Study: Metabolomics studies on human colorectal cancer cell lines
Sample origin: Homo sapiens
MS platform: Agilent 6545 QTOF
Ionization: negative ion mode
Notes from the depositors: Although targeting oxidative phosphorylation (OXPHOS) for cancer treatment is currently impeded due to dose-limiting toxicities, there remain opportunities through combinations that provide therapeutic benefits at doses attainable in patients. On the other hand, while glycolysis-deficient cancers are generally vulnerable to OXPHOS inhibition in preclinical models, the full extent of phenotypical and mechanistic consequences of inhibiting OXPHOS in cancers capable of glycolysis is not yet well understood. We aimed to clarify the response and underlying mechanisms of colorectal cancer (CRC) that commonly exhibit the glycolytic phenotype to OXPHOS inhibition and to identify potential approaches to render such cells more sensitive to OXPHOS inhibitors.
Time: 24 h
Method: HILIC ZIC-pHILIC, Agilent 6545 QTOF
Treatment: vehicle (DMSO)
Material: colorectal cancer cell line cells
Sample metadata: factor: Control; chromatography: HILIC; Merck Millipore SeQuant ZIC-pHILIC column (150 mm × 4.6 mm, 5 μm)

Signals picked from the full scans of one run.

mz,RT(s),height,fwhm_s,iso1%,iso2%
919.198,970,2.2e3,14,-,-
136.951,971,8.7e3,18,-,-
233.924,971,7.1e3,34,-,-
155.947,971,7.0e3,16,-,-
326.031,971,3.9e3,82,-,-
310.922,971,2.8e3,7,-,-
314.928,971,2.2e3,14,-,-
152.996,972,2.6e3,10,-,-
494.991,972,2.3e3,6,-,-
138.017,972,2.1e3,5,-,-
310.901,972,5.9e3,21,24,-
137.936,972,2.4e3,18,-,-
138.940,972,2.2e3,9,-,-
373.080,972,2.1e3,5,-,-
174.955,973,9.7e3,11,-,-
313.930,973,9.6e3,17,-,-
157.036,973,4.4e3,20,-,-
157.051,973,3.1e3,30,-,-
282.089,973,2.8e3,22,-,-
293.890,973,2.5e3,17,-,-
294.900,973,2.1e3,11,-,-
235.972,973,2.1e3,12,-,-
207.004,974,2.1e3,12,-,-
195.051,975,1.0e4,39,-,-
188.939,975,3.2e3,24,-,-
60.994,975,2.1e3,28,-,-
195.067,975,5.3e3,34,-,-
256.113,975,3.1e3,21,-,-
111.001,975,2.2e3,24,-,-
256.094,976,6.7e3,18,29,-
78.959,977,7.1e3,13,-,-
192.988,977,5.8e3,15,-,-
193.004,977,2.8e3,16,-,-
122.968,977,4.2e3,31,-,-
326.030,977,3.1e3,9,-,-
233.039,977,3.1e3,31,-,-
226.048,977,2.4e3,24,-,-
254.987,977,2.0e3,14,-,-
156.946,978,5.4e3,17,-,-
115.921,978,3.7e3,26,-,-
370.017,978,3.2e3,4,-,-
196.028,978,3.1e3,14,-,-
340.076,978,2.7e3,16,-,-
120.054,979,6.7e3,45,-,-
369.992,979,6.3e3,9,18,-
189.033,979,3.8e3,20,-,-
140.033,979,3.3e3,16,-,-
351.981,979,2.9e3,10,-,-
239.021,979,2.2e3,14,-,-
140.048,979,2.0e3,12,-,-
259.089,979,8.3e3,10,-,-
101.025,979,5.3e3,18,-,-
259.110,979,4.7e3,10,-,-
125.001,979,4.1e3,18,-,-
319.098,979,3.8e3,21,-,-
360.068,979,3.6e3,16,-,-
417.185,979,3.3e3,5,-,-
202.034,979,2.8e3,11,-,-
370.013,979,2.7e3,9,-,-
430.972,979,2.3e3,47,-,-
217.030,980,9.3e3,16,-,-
197.022,980,6.2e3,16,-,-
101.036,980,2.7e3,23,-,-
241.071,980,2.6e3,25,-,-
187.061,980,2.5e3,16,-,-
130.065,980,2.3e3,7,-,-
1006.998,980,2.1e3,137,-,-
173.045,981,9.2e3,19,-,-
299.137,981,8.6e3,8,28,-
238.127,981,3.2e3,28,-,-
131.060,981,3.2e3,18,-,-
216.036,981,2.6e3,19,-,-
113.024,981,8.5e3,34,-,-
131.046,981,6.7e3,16,-,-
179.072,981,6.4e3,11,-,-
173.061,981,5.1e3,12,-,-
267.159,981,2.7e3,53,-,-
89.038,982,6.9e3,32,-,-
71.025,982,4.0e3,41,-,-
130.051,982,3.1e3,13,-,-
129.055,982,2.8e3,26,-,-
607.138,982,2.4e3,12,-,-
202.083,982,2.2e3,16,-,-
242.051,983,1.0e4,18,-,-
121.043,983,9.9e3,19,-,-
231.117,983,4.4e3,16,-,-
471.104,983,3.4e3,20,-,-
444.995,983,2.6e3,10,-,-
100.933,983,2.5e3,11,-,-
116.929,983,2.5e3,20,-,-
60.019,983,2.4e3,22,-,-
242.074,983,7.2e3,33,-,-
417.187,983,4.9e3,28,33,-
416.111,983,3.2e3,12,-,-
257.077,983,2.8e3,16,-,-
374.093,983,2.7e3,18,-,-
215.090,983,2.2e3,19,-,-
311.188,983,2.1e3,20,-,-
372.043,983,2.1e3,17,-,-
242.100,983,2.1e3,19,-,-
257.924,983,2.0e3,32,-,-
458.177,984,9.9e3,10,28,-
352.097,984,9.6e3,27,-,-
218.084,984,5.8e3,14,-,-
563.176,984,3.4e3,12,-,-
472.157,984,3.0e3,11,-,-
175.060,984,2.5e3,80,-,-
561.875,984,2.5e3,47,-,-
362.007,984,2.1e3,28,-,-
231.097,985,8.9e3,14,18,-
339.924,985,6.5e3,49,-,-
223.169,985,2.9e3,59,-,-
122.033,985,2.6e3,18,-,-
469.095,985,2.2e3,18,-,-
71.014,985,7.7e3,39,-,-
95.992,985,5.5e3,80,-,-
361.028,985,5.4e3,22,-,-
458.201,985,4.9e3,7,-,-
585.158,985,3.4e3,12,-,-
418.098,985,2.9e3,7,-,-
563.204,985,2.1e3,8,-,-
372.020,986,3.9e3,24,-,-
259.056,986,3.5e3,14,-,-
701.084,986,3.3e3,18,-,-
360.009,986,2.8e3,18,-,-
344.056,986,2.5e3,7,-,-
116.035,986,2.1e3,21,-,-
161.060,987,6.8e3,34,-,-
350.060,987,4.8e3,25,-,-
680.106,987,3.1e3,18,-,-
373.082,987,3.0e3,64,-,-
95.952,987,2.9e3,16,-,-
1030.149,987,2.8e3,15,-,-
326.050,987,2.3e3,18,-,-
252.014,987,4.4e3,18,-,-
695.075,987,2.6e3,17,-,-
438.983,987,2.1e3,13,-,-
1008.164,988,3.5e3,16,51,31
314.063,988,3.2e3,13,-,-
282.034,988,2.8e3,34,-,-
252.061,988,2.1e3,18,-,-
300.001,988,2.1e3,16,-,-
679.104,989,9.9e3,18,-,-
329.087,989,5.2e3,30,-,-
299.138,989,4.6e3,14,-,-
208.028,989,3.9e3,14,-,-
328.904,989,3.0e3,29,-,-
481.108,989,2.6e3,20,-,-
252.034,989,2.0e3,14,-,-
986.184,989,5.6e3,16,-,-
410.049,989,3.7e3,18,-,-
342.024,989,3.1e3,20,-,-
651.113,989,2.9e3,18,-,-
170.061,989,2.5e3,21,-,-
321.107,990,5.8e3,10,-,-
302.120,990,2.3e3,14,-,-
329.060,991,6.6e3,24,-,-
302.098,991,4.3e3,16,-,-
344.036,991,4.0e3,26,-,-
205.052,991,3.5e3,16,-,-
366.043,991,2.5e3,9,-,-
673.095,991,2.3e3,21,-,-
964.203,991,8.0e3,15,45,-
231.081,991,8.0e3,12,-,-
283.048,991,4.7e3,25,-,-
184.109,991,4.7e3,20,-,-
330.059,991,3.3e3,24,-,-
987.186,991,2.6e3,18,75,-
87.068,991,2.4e3,25,-,-
184.125,991,2.2e3,19,-,-
197.074,992,2.6e3,24,-,-
326.034,992,2.5e3,11,-,-
313.033,992,2.2e3,18,-,-
100.077,992,2.2e3,18,-,-
144.065,993,6.0e3,22,-,-
488.026,993,4.3e3,15,-,-
289.067,993,3.3e3,22,-,-
810.171,993,2.1e3,14,-,-
112.052,993,2.0e3,19,-,-
87.057,993,4.3e3,18,-,-
611.141,993,3.6e3,15,-,-
295.023,993,3.4e3,10,-,-
302.044,993,2.9e3,18,-,-
322.088,993,2.8e3,25,-,-
254.097,994,7.5e3,22,17,-
942.221,994,5.9e3,13,44,29
144.047,994,4.2e3,40,-,-
659.137,994,3.1e3,17,-,-
153.067,995,5.3e3,20,-,-
210.106,995,4.3e3,22,-,-
242.097,995,3.4e3,24,-,-
144.082,995,2.9e3,9,-,-
153.082,995,2.8e3,21,-,-
966.202,995,2.3e3,14,-,-
96.979,995,8.8e3,35,-,-
210.088,995,8.0e3,20,16,-
262.087,995,5.9e3,21,-,-
198.088,995,5.7e3,18,-,-
185.056,995,4.9e3,19,-,-
112.040,995,3.5e3,20,-,-
198.105,995,2.9e3,21,-,-
243.081,995,2.7e3,20,-,-
494.124,995,2.3e3,14,-,-
310.124,995,2.2e3,4,-,-
155.082,996,5.5e3,22,-,-
160.023,996,5.2e3,22,-,-
199.072,996,4.2e3,21,-,-
152.535,996,3.8e3,16,-,-
366.039,996,2.7e3,20,-,-
444.995,996,2.6e3,9,-,-
185.074,996,2.6e3,18,-,-
127.065,996,2.5e3,17,-,-
199.090,996,2.0e3,21,-,-
288.085,997,9.0e3,21,-,-
228.116,997,7.6e3,22,-,-
181.061,997,3.2e3,18,-,-
416.112,997,2.2e3,15,-,-
321.107,998,5.8e3,11,-,-
197.056,998,5.0e3,20,-,-
86.025,998,4.0e3,24,-,-
216.098,998,4.0e3,23,-,-
167.046,998,2.9e3,15,-,-
226.082,998,2.6e3,21,-,-
253.045,998,2.1e3,18,-,-
125.035,998,2.0e3,20,-,-
261.072,998,7.4e3,19,-,-
309.039,998,3.1e3,15,-,-
200.056,998,2.4e3,17,-,-
141.067,999,5.5e3,22,-,-
243.062,999,3.9e3,23,-,-
155.097,999,3.2e3,21,-,-
171.077,999,3.0e3,24,-,-
141.082,999,2.8e3,21,-,-
283.029,1000,9.2e3,37,-,-
99.057,1000,7.0e3,22,-,-
310.078,1000,3.8e3,22,-,-
260.107,1000,6.4e3,22,-,-
529.043,1000,4.1e3,20,-,-
1125.284,1000,3.1e3,9,53,-
99.069,1001,3.6e3,20,-,-
289.088,1001,2.6e3,9,-,-
274.093,1001,2.6e3,20,-,-
603.984,1001,2.5e3,6,-,-
796.224,1002,8.3e3,10,34,23
206.012,1002,6.2e3,14,-,-
840.186,1002,4.4e3,9,-,-
111.001,1002,2.5e3,49,-,-
1147.266,1002,2.0e3,10,-,-
368.108,1003,7.2e3,34,-,-
130.062,1003,6.9e3,22,-,-
818.204,1003,6.4e3,10,39,23
261.091,1003,4.6e3,20,-,-
130.076,1003,3.6e3,23,-,-
206.030,1003,3.2e3,14,-,-
862.170,1003,2.6e3,9,44,-
110.985,1003,2.2e3,17,-,-
489.140,1004,9.8e3,13,27,-
468.127,1004,4.0e3,16,27,-
84.046,1004,3.5e3,26,-,-
511.122,1004,7.9e3,13,-,-
489.166,1004,5.2e3,14,-,-
533.103,1004,3.4e3,12,-,-
979.286,1004,2.7e3,8,51,-
175.024,1004,2.5e3,22,-,-
417.210,1004,2.2e3,8,-,-
313.127,1005,2.9e3,13,-,-
1001.268,1005,2.6e3,9,50,-
295.093,1005,2.6e3,18,-,-
204.052,1005,2.5e3,16,-,-
310.123,1005,2.4e3,11,-,-
468.152,1005,2.0e3,14,-,-
147.029,1006,4.8e3,9,-,-
369.109,1006,2.5e3,14,-,-
331.000,1006,2.4e3,34,-,-
694.187,1006,4.3e3,9,30,-
511.146,1006,3.9e3,7,-,-
326.031,1006,2.7e3,17,-,-
672.206,1006,2.1e3,12,-,-
366.129,1007,6.6e3,3,-,-
179.071,1007,4.3e3,9,-,-
265.102,1007,3.6e3,16,-,-
260.036,1007,2.2e3,20,-,-
265.082,1008,5.9e3,18,-,-
180.952,1010,4.2e3,19,-,-
118.952,1010,3.8e3,12,-,-
280.055,1010,2.8e3,16,-,-
152.012,1011,7.3e3,20,-,-
280.035,1011,5.4e3,16,-,-
548.186,1011,2.6e3,12,-,-
231.005,1011,2.6e3,5,-,-
427.124,1011,2.1e3,15,-,-
226.048,1011,2.1e3,16,-,-
449.105,1012,2.8e3,14,-,-
219.050,1012,2.6e3,24,-,-
322.035,1012,2.5e3,18,-,-
245.068,1012,3.8e3,11,-,-
60.994,1013,7.4e3,20,-,-
61.004,1013,4.6e3,19,-,-
366.129,1013,4.1e3,18,-,-
86.011,1013,3.9e3,17,-,-
98.974,1013,2.2e3,18,-,-
122.998,1014,9.6e3,20,-,-
351.114,1014,2.9e3,20,-,-
177.056,1014,9.3e3,18,10,-
351.092,1014,5.3e3,14,-,-
152.027,1014,3.6e3,17,-,-
695.240,1014,3.4e3,11,32,-
534.158,1015,3.9e3,14,-,-
717.220,1015,2.4e3,10,-,-
174.950,1016,5.9e3,22,-,-
183.062,1016,3.1e3,24,-,-
183.078,1016,2.2e3,18,-,-
100.053,1016,2.2e3,22,-,-
444.994,1016,2.1e3,6,-,-
352.074,1017,3.3e3,7,-,-
659.228,1017,2.8e3,12,-,-
864.275,1018,3.6e3,13,46,-
477.727,1018,2.3e3,11,60,-
145.014,1018,2.2e3,18,-,-
329.113,1018,9.0e3,16,15,-
842.291,1018,2.4e3,12,38,-
191.072,1018,2.2e3,26,-,-
1067.044,1019,6.6e3,22,-,-
85.041,1019,2.9e3,37,-,-
1033.309,1019,2.3e3,12,-,-
300.069,1020,7.1e3,15,-,-
103.072,1020,6.9e3,24,-,-
681.212,1020,6.5e3,12,28,-
85.030,1020,5.9e3,37,-,-
328.128,1020,4.2e3,17,-,-
850.246,1020,4.1e3,10,33,-
498.145,1020,4.1e3,14,-,-
667.180,1021,4.0e3,12,27,-
294.101,1021,2.4e3,17,-,-
680.224,1021,2.3e3,9,-,-
703.193,1021,3.6e3,14,-,-
519.143,1021,2.4e3,14,-,-
104.061,1021,2.4e3,18,-,-
417.095,1022,7.9e3,11,-,-
872.228,1022,2.8e3,13,-,-
293.118,1023,7.6e3,16,16,-
129.019,1023,5.1e3,28,-,-
542.109,1023,2.3e3,16,-,-
148.065,1023,9.7e3,27,-,-
168.043,1023,9.2e3,24,-,-
520.129,1023,6.4e3,16,-,-
292.133,1023,4.0e3,18,-,-
689.163,1024,4.7e3,14,-,-
191.055,1024,4.3e3,27,-,-
427.046,1024,2.7e3,5,-,-
100.041,1025,3.8e3,24,-,-
711.143,1025,2.8e3,12,34,-
130.064,1025,3.1e3,22,-,-
231.006,1026,2.4e3,8,-,-
506.094,1026,2.3e3,14,-,-
337.082,1027,6.6e3,14,-,-
494.992,1027,2.1e3,7,-,-
359.044,1028,8.6e3,13,-,-
130.051,1028,6.9e3,19,-,-
300.071,1028,5.4e3,23,-,-
528.080,1028,4.0e3,11,-,-
617.039,1028,3.8e3,14,-,-
484.064,1028,3.3e3,11,-,-
320.010,1028,2.7e3,26,-,-
639.018,1028,2.3e3,13,-,-
292.114,1029,7.9e3,18,-,-
359.066,1029,4.3e3,7,-,-
281.003,1029,2.4e3,39,-,-
326.032,1029,2.2e3,4,-,-
418.097,1029,2.2e3,13,-,-
314.117,1029,7.1e3,20,-,-
527.097,1029,2.8e3,11,-,-
293.041,1030,7.5e3,12,-,-
336.078,1030,6.4e3,14,-,-
595.054,1030,3.6e3,15,-,-
336.099,1030,3.6e3,15,-,-
506.039,1030,2.4e3,8,-,-
80.966,1030,2.3e3,40,-,-
193.035,1031,2.3e3,20,-,-
270.096,1031,2.3e3,4,-,-
448.027,1032,2.8e3,22,-,-
504.128,1032,2.3e3,14,-,-
361.028,1032,2.2e3,9,-,-
167.060,1033,6.9e3,14,-,-
448.002,1033,5.8e3,20,-,-
315.023,1033,4.6e3,11,-,-
483.075,1033,2.8e3,11,-,-
358.059,1033,2.1e3,14,-,-
293.060,1033,4.2e3,14,-,-
153.982,1033,2.1e3,21,-,-
101.084,1034,3.6e3,22,-,-
594.993,1034,3.5e3,16,22,-
271.060,1034,2.9e3,10,-,-
331.001,1034,2.3e3,40,-,-
291.152,1034,2.1e3,13,-,-
427.024,1035,8.8e3,18,-,-
101.072,1035,6.9e3,22,-,-
313.133,1035,3.9e3,15,-,-
291.130,1035,3.4e3,13,-,-
394.997,1035,2.8e3,94,-,-
